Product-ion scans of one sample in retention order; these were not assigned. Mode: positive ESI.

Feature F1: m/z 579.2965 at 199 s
**Main peaks, >25%** 229.155
**Other peaks, <25%** 212.101	230.158	440.246	579.305

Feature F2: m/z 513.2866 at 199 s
**Main peaks, >25%** 199.144	245.111
**Other peaks, <25%** 120.079	171.147	217.137	218.134	227.101	246.114	314.189	342.196	455.262	472.294	486.270

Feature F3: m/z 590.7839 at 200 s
**Main peaks, >25%** 229.154	230.152	298.145	298.221	317.144	365.178	437.770	462.226	484.206	590.776
**Other peaks, <25%** 183.135	229.109	235.071	278.122	306.221	397.182	441.196	568.249

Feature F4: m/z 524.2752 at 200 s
**Main peaks, >25%** 171.149	199.142	425.205	425.718
**Other peaks, <25%** 169.055	226.116	245.114	253.989	284.141	342.202	381.218	383.229	391.730	464.232	481.258	508.251	509.236	521.218

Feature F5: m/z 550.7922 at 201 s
**Main peaks, >25%** 230.113
**Other peaks, <25%** 136.076	155.075	183.148	213.084	217.131	231.114	235.144	240.169	245.124	252.133	263.140	264.144	337.218	365.217	507.262

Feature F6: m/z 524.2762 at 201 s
**Main peaks, >25%** 171.146	182.122	199.150	245.120	246.135	282.134	336.165	337.142	407.083	425.208	426.704	494.270	508.250
**Other peaks, <25%** 95.014	334.135	379.199	482.234	498.481

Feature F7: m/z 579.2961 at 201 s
**Main peaks, >25%** 229.156
**Other peaks, <25%** 113.070	194.111	196.060	230.112	230.148	238.110	257.125	268.086	336.150	340.201	379.162	416.170	432.202	440.247	470.208	471.145	558.278

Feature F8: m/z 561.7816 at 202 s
**Main peaks, >25%** 230.112	235.141	245.128	263.137	360.181
**Other peaks, <25%** 148.075	159.114	197.138	217.136	357.209	359.195	361.193	373.213	431.219	502.232	522.308	528.306	544.150

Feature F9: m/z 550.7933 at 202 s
**Main peaks, >25%** 230.112
**Other peaks, <25%** 136.081	183.149	213.087	217.131	231.117	235.143	240.171	245.127	263.135	264.139	337.219	365.215	400.197	507.249

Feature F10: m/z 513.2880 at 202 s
**Main peaks, >25%** 245.111
**Other peaks, <25%** 120.088	171.151	195.116	199.140	217.136	243.139	246.117	262.157	266.122	326.200	342.173	358.206	405.207	427.259	455.281	497.115

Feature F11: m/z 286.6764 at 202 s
**Main peaks, >25%** 86.096	103.046	120.076	132.099	169.135	195.112	197.129	201.137	227.214	241.039
**Other peaks, <25%** 126.053	169.062	217.132	218.144	279.173

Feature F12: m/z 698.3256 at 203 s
**Main peaks, >25%** 171.079	189.087	217.081	229.153	462.230	463.231	531.061	556.258
**Other peaks, <25%** 106.050	212.061	243.126	288.116	404.147	504.249	555.254	555.292	628.236	695.369

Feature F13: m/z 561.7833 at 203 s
**Main peaks, >25%** 136.078	199.140	229.151	235.145	247.126	263.135	360.208	412.148
**Other peaks, <25%** 169.127	184.078	207.093	263.105	316.162	319.157	336.125	405.221	520.255	529.175

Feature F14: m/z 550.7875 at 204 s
**Main peaks, >25%** 230.112	337.223
**Other peaks, <25%** 115.956	116.074	183.150	201.128	217.140	231.121	233.127	235.146	245.144	263.132	295.907	302.149	360.187	365.986	419.739	423.420

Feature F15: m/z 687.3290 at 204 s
**Main peaks, >25%** 182.916	198.085	211.140	217.079	217.103	229.150	233.125	250.113	288.114	323.176	365.132	391.153	440.253	486.271	542.252	601.283	673.326
**Other peaks, <25%** 185.088

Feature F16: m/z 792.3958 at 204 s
**Main peaks, >25%** 199.107	227.101	790.371	792.393
**Other peaks, <25%** 229.155	230.106	233.126	261.126	266.115	279.143	326.171	383.220	408.185	534.270	549.273	570.282	788.284	790.438

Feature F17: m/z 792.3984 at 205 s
**Main peaks, >25%** 227.100	233.118	326.175	790.411	792.389
**Other peaks, <25%** 217.128	245.133	286.164	333.158	358.178	383.230	384.226	471.232	472.232	549.272	585.266	680.588	698.309

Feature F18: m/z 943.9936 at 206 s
**Main peaks, >25%** 943.987
**Other peaks, <25%** 199.105	232.072	307.104	314.138	322.966	326.171	383.179	389.055	428.705	474.204	527.281	652.308	689.302	789.989	818.422	865.473	942.489

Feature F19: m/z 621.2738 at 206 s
**Main peaks, >25%** 621.272
**Other peaks, <25%** 228.906	245.113	245.934	269.938	274.941	279.076	287.946	291.932	292.933	331.949	332.940	351.967	393.969	441.204	475.987	477.980	558.014

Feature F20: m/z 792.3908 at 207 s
**Main peaks, >25%** 217.129	227.108	229.157	230.119	247.150	285.117	298.186	326.172	383.213	471.214	494.195	548.275	562.279	790.411	792.399
**Other peaks, <25%** 167.116	360.201	448.956

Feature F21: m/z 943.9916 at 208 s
**Main peaks, >25%** 943.987
**Other peaks, <25%** 219.143	277.044	294.171	350.164	350.218	377.897	378.890	417.823	453.238	527.221	527.296	572.258	576.523	737.851	790.024	837.141	917.981

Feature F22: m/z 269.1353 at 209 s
**Main peaks, >25%** 269.133
**Other peaks, <25%** 211.210	229.158

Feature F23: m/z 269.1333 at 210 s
**Main peaks, >25%** 269.135
**Other peaks, <25%** 85.100	179.105

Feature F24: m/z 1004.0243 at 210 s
**Main peaks, >25%** 213.129	907.438	943.996
**Other peaks, <25%** 167.045	266.123	276.100	450.215	510.156	600.282	606.265	689.262	794.266	807.256	843.231	883.265	935.541	943.903	944.997

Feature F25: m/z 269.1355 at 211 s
**Main peaks, >25%** 269.138
**Other peaks, <25%** 123.113	197.116	209.082	266.872

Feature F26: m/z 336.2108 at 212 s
**Main peaks, >25%** 120.078	132.100	171.147	195.113	296.197
**Other peaks, <25%** 86.099	121.086	167.115	168.099	172.150	187.075	199.149	218.135	236.825	279.153	279.180	294.173	314.181

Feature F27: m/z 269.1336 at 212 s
**Main peaks, >25%** 269.135
**Other peaks, <25%** 139.069	166.038	197.110	228.165	235.087	246.032	251.216

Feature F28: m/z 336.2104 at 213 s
**Main peaks, >25%** 120.079	132.101	171.150	199.142
**Other peaks, <25%** 86.096	87.099	121.082	126.055	133.102	167.116	169.130	172.141	195.111	217.131	279.171	280.171	296.195	314.191

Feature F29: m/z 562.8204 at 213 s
**Main peaks, >25%** 118.085	171.149	199.142	227.099	245.127	344.181
**Other peaks, <25%** 199.107	217.133	229.120	296.199	342.181	345.185	358.212	427.273	455.261	463.752	472.239	472.286

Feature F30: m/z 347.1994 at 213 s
**Main peaks, >25%** 171.145	172.162	199.115	199.144	200.141	217.134	238.129	336.173
**Other peaks, <25%** 172.139	221.134	295.109

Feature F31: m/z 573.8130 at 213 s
**Main peaks, >25%** 171.151	199.142	200.148	296.193	366.166	474.741	475.246
**Other peaks, <25%** 199.102	217.136	245.133	297.184	342.184	344.183	349.150	426.214	475.742	480.260	508.242

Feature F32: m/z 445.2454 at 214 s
**Main peaks, >25%** 229.150	235.141	263.136	383.224
**Other peaks, <25%** 136.075	217.135	223.132	231.162	245.124	264.138	266.150	286.176	302.156	337.229	396.118	399.211	401.208	422.043

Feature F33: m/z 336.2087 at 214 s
**Main peaks, >25%** 120.079	126.055	132.101	171.147	199.143	217.131	296.195
**Other peaks, <25%** 86.098	93.073	105.062	133.105	151.085	167.118	196.109	266.182	280.135	303.098	314.173

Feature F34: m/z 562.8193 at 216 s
**Main peaks, >25%** 171.149	199.101	199.146	227.114	228.110	245.119	306.199	327.174	344.175	345.185	358.223	472.285
**Other peaks, <25%** 118.088	181.101	342.191	385.984	455.255	456.262

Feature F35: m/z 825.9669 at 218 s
**Main peaks, >25%** 825.962
**Other peaks, <25%** 229.915	250.915	254.935	259.215	280.201	333.924	358.889	431.972	452.228	469.920	475.194	530.301	564.316	574.213	693.897	693.944	726.317

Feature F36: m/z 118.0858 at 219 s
**Main peaks, >25%** 118.085
**Other peaks, <25%** 100.075

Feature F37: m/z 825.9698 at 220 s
**Main peaks, >25%** 825.965
**Other peaks, <25%** 121.075	167.109	169.129	171.954	245.894	247.889	263.902	274.091	339.907	357.911	392.151	398.249	581.886	581.930	677.990	684.991	797.723

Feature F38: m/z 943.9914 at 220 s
**Main peaks, >25%** 207.123	211.142	304.165	324.170	326.178	357.179	395.183	436.221	480.475	502.287	512.136	596.212	621.939	640.299	671.277	774.874	825.944	903.052

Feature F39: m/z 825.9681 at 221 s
**Main peaks, >25%** 116.076	244.128	245.890	249.101	255.927	268.876	290.129	298.185	325.180	337.899	358.883	403.138	461.178	469.914	548.707	559.937	678.975	714.377

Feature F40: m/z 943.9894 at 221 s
**Main peaks, >25%** 944.000
**Other peaks, <25%** 230.110	245.112	270.148	312.840	326.215	422.064	464.129	507.199	532.307	552.272	574.141	706.991	814.930	816.240	856.429	872.932	909.313

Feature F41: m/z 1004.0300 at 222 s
**Main peaks, >25%** 312.151	428.215	893.079	943.977	944.058	944.989
**Other peaks, <25%** 230.103	244.127	268.156	385.207	425.201	541.952	575.315	604.226	628.349	657.226	914.460	944.086

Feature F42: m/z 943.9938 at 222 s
**Main peaks, >25%** 943.991
**Other peaks, <25%** 95.009	174.047	226.936	311.174	314.135	397.911	411.259	512.952	635.974	642.322	677.969	701.372	703.314	718.712	755.266	784.422	941.953

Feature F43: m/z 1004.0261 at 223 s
**Main peaks, >25%** 943.983
**Other peaks, <25%** 215.148	224.049	238.075	291.151	325.178	422.268	474.235	508.914	524.267	556.237	563.186	567.248	602.016	667.391	944.983	945.035	1001.440

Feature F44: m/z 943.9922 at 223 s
**Main peaks, >25%** 943.988
**Other peaks, <25%** 227.101	230.156	275.117	314.127	395.800	433.943	436.744	459.255	619.321	677.948	700.109	734.280	817.367	927.491	940.977	941.401	942.491

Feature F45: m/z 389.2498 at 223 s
**Main peaks, >25%** 389.249
**Other peaks, <25%** 127.033	167.033	200.099	276.084	283.957	342.184	387.198

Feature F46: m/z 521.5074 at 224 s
**Main peaks, >25%** 442.474	480.474	498.500	507.492	507.528
**Other peaks, <25%** 116.068	211.142	229.161	287.188	312.965	324.871	342.921	379.008	424.228	481.484	499.001	511.999	516.494

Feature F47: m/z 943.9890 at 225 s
**Main peaks, >25%** 944.000
**Other peaks, <25%** 120.083	231.176	245.111	267.094	267.134	339.096	367.226	599.763	618.947	756.346	779.387	786.337	790.005	797.465	799.398	940.969	941.488

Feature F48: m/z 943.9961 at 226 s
**Main peaks, >25%** 943.996
**Other peaks, <25%** 233.087	245.123	327.139	340.171	408.943	409.292	411.932	523.942	546.014	571.208	600.984	650.422	654.709	657.971	832.392	901.992	941.472

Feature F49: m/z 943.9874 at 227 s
**Main peaks, >25%** 110.069	603.232	943.993
**Other peaks, <25%** 204.088	268.161	293.177	339.136	407.182	453.248	545.942	583.343	586.319	668.700	723.285	755.342	781.278	828.266	910.784

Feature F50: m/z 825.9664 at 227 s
**Main peaks, >25%** 230.116	296.197	344.177	725.413
**Other peaks, <25%** 126.056	195.068	197.136	227.099	228.099	231.109	245.124	331.170	472.248	509.357	583.312	584.322	635.338	726.431

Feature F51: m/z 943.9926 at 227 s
**Main peaks, >25%** 943.996
**Other peaks, <25%** 183.148	199.105	244.125	245.114	274.089	323.149	345.892	377.224	424.412	462.894	486.238	518.527	542.117	610.329	653.390	826.280	826.943

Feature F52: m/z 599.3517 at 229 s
**Main peaks, >25%** 473.276	474.279
**Other peaks, <25%** 119.087	169.138	197.129	212.102	217.132	230.089	230.110	245.132	246.127	296.201	331.157	342.185	376.219	430.214	572.344	573.344

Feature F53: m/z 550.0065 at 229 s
**Main peaks, >25%** 101.073	132.102	155.118	195.113	245.111	284.161	296.191	376.224	427.946	433.758	473.274	527.009
**Other peaks, <25%** 95.008	197.132	199.130	437.288	534.855	545.983

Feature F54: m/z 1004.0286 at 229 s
**Main peaks, >25%** 944.005
**Other peaks, <25%** 145.092	177.103	262.118	285.087	481.228	482.220	484.229	528.272	607.148	739.430	801.321	903.015	922.013	943.865	944.983	1001.454	1002.436

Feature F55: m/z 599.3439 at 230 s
**Main peaks, >25%** 171.112	217.130	230.110	245.130	377.231	473.273	474.270
**Other peaks, <25%** 116.069	126.051	183.113	274.845	285.148	287.163	298.165	308.983	327.176	397.243	476.285

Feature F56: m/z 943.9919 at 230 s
**Main peaks, >25%** 943.987
**Other peaks, <25%** 164.106	217.123	221.996	231.103	246.157	298.927	375.245	383.679	386.134	482.559	487.891	569.055	607.189	818.401	854.140	869.750	922.012

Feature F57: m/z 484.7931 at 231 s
**Main peaks, >25%** 86.096	132.103	133.104	473.277
**Other peaks, <25%** 169.132	171.107	197.126	199.103	279.170	280.157	296.190	297.192	298.184	345.706	376.227	397.251	398.239	468.310

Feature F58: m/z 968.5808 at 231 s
**Main peaks, >25%** 397.243	473.273	968.571
**Other peaks, <25%** 199.107	217.142	245.129	280.166	296.190	298.175	299.183	369.247	379.230	395.265	396.257	468.323	474.276	496.302	498.319

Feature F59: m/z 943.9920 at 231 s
**Main peaks, >25%** 211.105	221.007	238.147	245.112	296.168	326.783	337.215	341.165	474.277	602.319	691.444	737.318	780.589	789.943	801.599	823.468	826.094	857.052

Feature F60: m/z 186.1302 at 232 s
**Main peaks, >25%** 163.115	186.130
**Other peaks, <25%** 181.122	182.128

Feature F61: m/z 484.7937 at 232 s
**Main peaks, >25%** 132.101	245.126	279.164	342.174	369.244	376.224	397.254	473.272	474.270
**Other peaks, <25%** 171.117	188.068	198.131	287.117	296.189	297.207	332.176	370.252	478.303

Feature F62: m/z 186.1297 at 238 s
**Main peaks, >25%** 127.090	145.098	163.114	186.127
**Other peaks, <25%** 99.061

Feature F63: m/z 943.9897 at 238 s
**Main peaks, >25%** 943.991
**Other peaks, <25%** 187.094	303.176	305.075	307.951	340.160	344.191	500.228	570.115	602.191	628.829	630.921	701.285	730.745	759.378	843.477	849.395	942.444

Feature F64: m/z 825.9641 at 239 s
**Main peaks, >25%** 825.973
**Other peaks, <25%** 183.148	185.786	211.176	240.178	339.155	339.226	416.141	417.180	418.200	418.236	424.302	469.930	648.956	708.403	750.476	807.957	823.000

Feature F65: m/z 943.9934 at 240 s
**Main peaks, >25%** 943.991
**Other peaks, <25%** 199.131	235.037	319.141	364.217	366.051	385.149	583.340	638.251	682.395	698.278	736.424	773.229	782.256	844.385	887.442	938.864	941.477

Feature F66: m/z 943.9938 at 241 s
**Main peaks, >25%** 943.984
**Other peaks, <25%** 176.961	215.095	230.108	296.207	383.234	409.247	435.188	482.002	553.281	559.081	559.246	568.929	584.186	588.668	617.325	620.292	773.392

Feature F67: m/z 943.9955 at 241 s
**Main peaks, >25%** 943.987
**Other peaks, <25%** 140.065	169.129	173.080	244.134	245.106	247.117	262.187	344.174	345.180	385.178	420.222	433.132	547.319	727.322	746.406	834.462	899.478

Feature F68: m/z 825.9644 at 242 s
**Main peaks, >25%** 184.156	247.885	261.896	263.900	317.930	355.183	449.916	462.919	471.930	489.218	534.293	554.288	581.916	694.938	712.936	753.464	789.954	823.359

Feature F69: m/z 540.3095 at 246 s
**Main peaks, >25%** 132.101	169.133	197.125	342.178	409.210	473.270	474.274	480.267	508.272
**Other peaks, <25%** 170.132	195.105	266.234	282.123	310.140	343.176	395.263	492.320	507.999

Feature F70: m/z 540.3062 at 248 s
**Main peaks, >25%** 101.066	169.129	310.139	342.178	381.204	409.201	473.277
**Other peaks, <25%** 120.087	140.068	197.106	218.136	250.916	345.198	376.197	402.223	473.222	501.293	508.282

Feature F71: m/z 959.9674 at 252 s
**Main peaks, >25%** 959.969
**Other peaks, <25%** 195.170	199.120	229.116	262.152	341.189	391.089	406.790	438.363	568.533	590.709	766.768	786.432	837.970	871.501	895.724	941.003	958.002

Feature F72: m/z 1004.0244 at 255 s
**Main peaks, >25%** 943.990	945.005
**Other peaks, <25%** 235.971	245.111	328.935	362.098	366.045	374.801	426.256	447.139	473.276	572.948	624.322	645.399	901.992	922.026	973.196

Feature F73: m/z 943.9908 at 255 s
**Main peaks, >25%** 943.995
**Other peaks, <25%** 221.119	226.147	231.069	271.097	312.158	472.988	473.293	516.812	524.334	570.861	609.281	664.207	751.447	821.196	862.757	886.904	917.019

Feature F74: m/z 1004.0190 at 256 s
**Main peaks, >25%** 943.987	944.999
**Other peaks, <25%** 177.004	187.100	299.172	303.152	432.950	568.325	642.279	648.264	653.161	852.628	896.880	943.791	943.859	943.907	945.986	949.296

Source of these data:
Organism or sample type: Staphylococcus aureus
Instrument: maXis
Extract: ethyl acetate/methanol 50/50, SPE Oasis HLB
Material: bacterial isolate extract
Clinical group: atopic dermatitis
Study: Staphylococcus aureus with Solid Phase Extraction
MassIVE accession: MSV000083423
